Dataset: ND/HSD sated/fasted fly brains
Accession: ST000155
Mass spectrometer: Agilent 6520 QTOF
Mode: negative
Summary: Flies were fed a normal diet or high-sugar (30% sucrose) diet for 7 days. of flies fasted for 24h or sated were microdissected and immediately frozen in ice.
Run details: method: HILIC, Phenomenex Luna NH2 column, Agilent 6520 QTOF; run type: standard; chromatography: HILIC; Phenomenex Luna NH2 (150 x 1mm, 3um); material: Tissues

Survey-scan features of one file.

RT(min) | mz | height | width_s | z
8.38 | 315.254 | 1.3e3 | 20 | -
8.53 | 157.122 | 9.3e3 | 13 | -
8.55 | 234.922 | 1.8e3 | 288 | -
8.60 | 310.901 | 2.2e3 | 127 | -
8.65 | 235.181 | 1.2e3 | 53 | -
8.68 | 207.011 | 1.2e3 | 9 | -
8.70 | 325.020 | 1.3e3 | 23 | -
8.72 | 270.882 | 1.9e3 | 30 | -
8.77 | 176.045 | 3.0e3 | 463 | -
8.78 | 285.100 | 2.7e3 | 110 | -
8.85 | 192.902 | 1.6e3 | 6 | -
8.87 | 143.108 | 3.6e3 | 15 | -
8.87 | 174.955 | 2.2e3 | 475 | -
8.87 | 194.932 | 1.4e3 | 11 | -
8.90 | 310.903 | 1.5e3 | 7 | -
8.92 | 110.976 | 4.1e3 | 10 | -
8.93 | 210.923 | 3.0e3 | 28 | -
8.95 | 192.903 | 1.5e3 | 172 | -
9.02 | 364.889 | 1.8e3 | 195 | -
9.05 | 233.924 | 2.5e3 | 41 | -
9.07 | 286.911 | 5.5e3 | 287 | -
9.17 | 61.989 | 1.5e3 | 16 | -
9.17 | 129.092 | 1.4e3 | 10 | -
9.20 | 313.930 | 1.8e3 | 15 | -
9.22 | 983.997 | 1.2e3 | 99 | -
9.28 | 270.880 | 1.6e3 | 19 | -
9.40 | 156.946 | 1.3e3 | 81 | -
9.45 | 249.029 | 1.8e3 | 26 | -
9.50 | 141.019 | 1.4e3 | 9 | -
9.57 | 210.924 | 2.6e3 | 38 | -
9.58 | 1034.991 | 1.4e3 | 138 | -
9.60 | 210.921 | 2.8e3 | 14 | -
9.63 | 253.020 | 1.4e3 | 47 | -
9.68 | 194.934 | 1.3e3 | 6 | -
9.85 | 234.922 | 1.6e3 | 49 | -
9.92 | 210.921 | 2.9e3 | 7 | -
9.95 | 194.938 | 1.3e3 | 32 | -
9.98 | 364.888 | 2.1e3 | 145 | 1
9.98 | 270.886 | 1.4e3 | 14 | -
10.02 | 242.176 | 6.0e3 | 15 | 1
10.03 | 270.884 | 1.3e3 | 32 | -
10.07 | 288.908 | 2.8e3 | 144 | -
10.15 | 193.054 | 1.4e3 | 91 | -
10.23 | 286.911 | 5.4e3 | 159 | -
10.23 | 249.032 | 2.1e3 | 24 | -
10.25 | 173.957 | 2.4e3 | 198 | -
10.25 | 210.922 | 2.3e3 | 20 | -
10.32 | 292.891 | 3.1e3 | 160 | -
10.35 | 208.070 | 1.5e3 | 51 | -
10.42 | 325.018 | 1.9e3 | 151 | -
10.42 | 249.030 | 1.6e3 | 40 | -
10.43 | 310.901 | 2.3e3 | 141 | -
10.50 | 210.923 | 2.4e3 | 53 | -
10.50 | 249.033 | 1.6e3 | 9 | -
10.75 | 121.030 | 1.5e3 | 26 | -
10.78 | 233.924 | 2.1e3 | 124 | -
10.90 | 194.937 | 1.4e3 | 18 | -
10.98 | 156.947 | 1.6e3 | 27 | -
11.07 | 234.922 | 1.7e3 | 65 | -
11.08 | 270.882 | 1.3e3 | 35 | -
11.18 | 249.032 | 1.7e3 | 38 | -
11.27 | 194.938 | 1.5e3 | 43 | -
11.28 | 234.922 | 1.5e3 | 49 | -
11.30 | 691.975 | 1.3e3 | 23 | -
11.47 | 210.924 | 2.1e3 | 35 | -
11.57 | 310.901 | 1.7e3 | 51 | -
11.80 | 249.031 | 1.3e3 | 10 | -
11.87 | 174.957 | 1.5e3 | 7 | -
12.08 | 210.917 | 1.2e3 | 9 | -
12.17 | 157.123 | 1.9e3 | 98 | -
12.37 | 156.952 | 1.8e3 | 18 | -
12.40 | 194.939 | 2.7e3 | 105 | -
12.42 | 188.938 | 2.9e3 | 49 | -
12.42 | 138.941 | 1.7e3 | 88 | -
12.43 | 176.983 | 4.1e3 | 72 | -
12.55 | 254.959 | 2.0e3 | 92 | -
12.57 | 116.963 | 4.3e3 | 82 | -
12.63 | 141.016 | 8.9e3 | 75 | -
12.63 | 122.967 | 2.1e3 | 65 | -
12.63 | 247.048 | 1.4e3 | 5 | -
12.65 | 134.973 | 1.5e3 | 54 | -
12.65 | 98.952 | 1.4e3 | 72 | -
12.70 | 204.912 | 1.9e3 | 72 | -
12.73 | 59.015 | 3.8e3 | 73 | -
13.27 | 691.975 | 2.1e3 | 4 | -
13.47 | 210.918 | 1.7e3 | 60 | -
13.73 | 156.946 | 1.5e3 | 45 | -
13.75 | 270.882 | 1.4e3 | 18 | -
13.88 | 234.924 | 1.5e3 | 9 | -
14.50 | 210.918 | 2.5e3 | 65 | -
14.57 | 210.921 | 2.5e3 | 12 | -
14.82 | 141.015 | 1.7e3 | 9 | -
14.98 | 192.903 | 1.9e3 | 102 | -
15.02 | 210.918 | 3.0e3 | 31 | -
15.08 | 270.881 | 1.8e3 | 111 | -
15.15 | 325.020 | 1.2e3 | 14 | -
15.32 | 210.921 | 3.1e3 | 28 | -
15.40 | 132.936 | 3.0e3 | 146 | -
15.42 | 114.926 | 1.5e3 | 157 | -
15.43 | 258.920 | 1.3e3 | 41 | -
15.45 | 119.035 | 1.2e4 | 8 | 1
15.45 | 1040.037 | 9.6e3 | 5 | 1
15.45 | 806.990 | 6.0e3 | 5 | 1
15.45 | 691.977 | 1.8e3 | 12 | -
15.52 | 210.919 | 3.3e3 | 10 | 1
15.80 | 210.924 | 2.6e3 | 13 | -
15.95 | 578.009 | 8.9e3 | 14 | 1
15.97 | 540.053 | 4.6e4 | 14 | 1
15.97 | 662.101 | 2.9e4 | 13 | 1
15.97 | 249.031 | 1.5e3 | 28 | -
15.98 | 562.033 | 2.2e3 | 13 | 1
16.00 | 325.018 | 1.9e3 | 46 | -
16.02 | 176.044 | 1.4e3 | 72 | -
16.03 | 247.041 | 2.7e3 | 166 | -
16.03 | 294.889 | 1.5e3 | 33 | -
16.10 | 336.898 | 1.8e3 | 73 | -
16.12 | 192.903 | 1.3e3 | 17 | -
16.12 | 274.880 | 1.3e3 | 31 | -
16.32 | 352.857 | 1.8e3 | 95 | -
16.32 | 249.027 | 1.4e3 | 15 | -
16.33 | 270.881 | 1.3e3 | 18 | -
16.45 | 155.947 | 2.3e3 | 148 | -
16.53 | 274.880 | 1.7e3 | 21 | -
16.60 | 270.882 | 1.4e3 | 43 | -
16.70 | 156.944 | 1.8e3 | 10 | -
16.73 | 136.937 | 5.4e3 | 292 | -
16.77 | 210.923 | 2.6e3 | 19 | -
16.78 | 174.955 | 3.2e3 | 329 | -
16.85 | 192.903 | 1.6e3 | 67 | -
16.93 | 982.998 | 4.5e3 | 213 | 1
16.93 | 1041.042 | 3.0e3 | 5 | -
16.93 | 691.976 | 2.0e3 | 7 | -
16.98 | 210.922 | 2.4e3 | 11 | -
17.02 | 173.957 | 3.6e3 | 313 | -
17.03 | 154.947 | 2.0e4 | 332 | -
17.05 | 430.834 | 1.5e3 | 67 | -
17.10 | 174.958 | 3.0e3 | 27 | -
17.12 | 412.826 | 1.3e3 | 17 | -
17.15 | 207.070 | 3.2e3 | 120 | -
17.23 | 155.947 | 2.4e3 | 154 | -
17.28 | 210.926 | 2.6e3 | 30 | -
17.65 | 247.042 | 1.4e3 | 46 | -
17.67 | 214.914 | 2.0e3 | 176 | -
17.70 | 371.868 | 1.4e3 | 113 | -
17.72 | 325.019 | 1.5e3 | 52 | 1
17.77 | 270.886 | 1.3e3 | 16 | -
17.82 | 156.945 | 2.0e3 | 133 | -
17.85 | 366.886 | 2.7e3 | 66 | -
17.88 | 294.889 | 2.6e3 | 151 | -
17.93 | 192.903 | 1.2e3 | 31 | -
17.95 | 292.891 | 1.3e4 | 178 | -
17.97 | 194.907 | 1.3e3 | 9 | 1
18.03 | 248.972 | 1.7e3 | 63 | -
18.05 | 430.835 | 2.1e3 | 112 | -
18.07 | 352.858 | 3.4e3 | 156 | -
18.10 | 196.904 | 1.8e3 | 148 | -
18.13 | 274.881 | 2.4e3 | 144 | -
18.15 | 365.889 | 1.4e3 | 91 | -
18.17 | 293.891 | 2.9e3 | 140 | -
18.17 | 248.972 | 1.4e3 | 20 | -
18.17 | 289.909 | 1.4e3 | 77 | -
18.17 | 150.936 | 1.4e3 | 51 | -
18.18 | 310.902 | 7.7e3 | 153 | -
18.18 | 234.923 | 4.3e3 | 185 | 1
18.22 | 194.904 | 1.2e3 | 15 | -
18.23 | 366.886 | 2.8e3 | 56 | -
18.23 | 312.901 | 1.8e3 | 77 | -
18.23 | 534.812 | 1.4e3 | 15 | -
18.27 | 286.912 | 1.3e4 | 116 | -
18.27 | 370.868 | 4.8e3 | 144 | -
18.27 | 287.911 | 2.7e3 | 85 | -
18.30 | 311.902 | 1.9e3 | 145 | -
18.35 | 442.866 | 1.7e3 | 106 | -
18.37 | 364.889 | 5.4e3 | 100 | -
18.43 | 232.925 | 2.8e4 | 178 | -
18.43 | 288.909 | 6.4e3 | 101 | -
18.43 | 233.924 | 5.3e3 | 131 | -
18.50 | 293.891 | 2.5e3 | 39 | -
18.58 | 397.864 | 1.3e3 | 32 | -
18.67 | 306.077 | 4.5e3 | 24 | -
18.75 | 210.930 | 3.6e3 | 92 | -
18.75 | 312.904 | 1.8e3 | 26 | -
18.77 | 490.801 | 1.4e3 | 117 | -
18.82 | 208.935 | 8.2e3 | 79 | 1
18.88 | 258.921 | 3.1e3 | 96 | -
18.88 | 456.832 | 2.7e3 | 14 | 1
18.88 | 536.806 | 1.6e3 | 15 | -
18.90 | 164.012 | 1.9e3 | 10 | -
18.90 | 338.896 | 1.7e3 | 39 | -
18.92 | 291.084 | 5.6e4 | 8 | 1
18.92 | 329.031 | 2.8e4 | 8 | 1
18.92 | 248.972 | 8.0e3 | 8 | -
18.92 | 474.842 | 7.2e3 | 15 | 1
18.92 | 396.865 | 7.1e3 | 30 | 1
18.92 | 412.825 | 2.7e3 | 82 | 1
18.92 | 335.902 | 2.5e3 | 41 | -
18.92 | 395.868 | 2.1e3 | 21 | -
18.92 | 351.013 | 1.3e3 | 9 | -
18.93 | 248.974 | 6.8e3 | 11 | -
18.93 | 534.809 | 3.6e3 | 17 | -
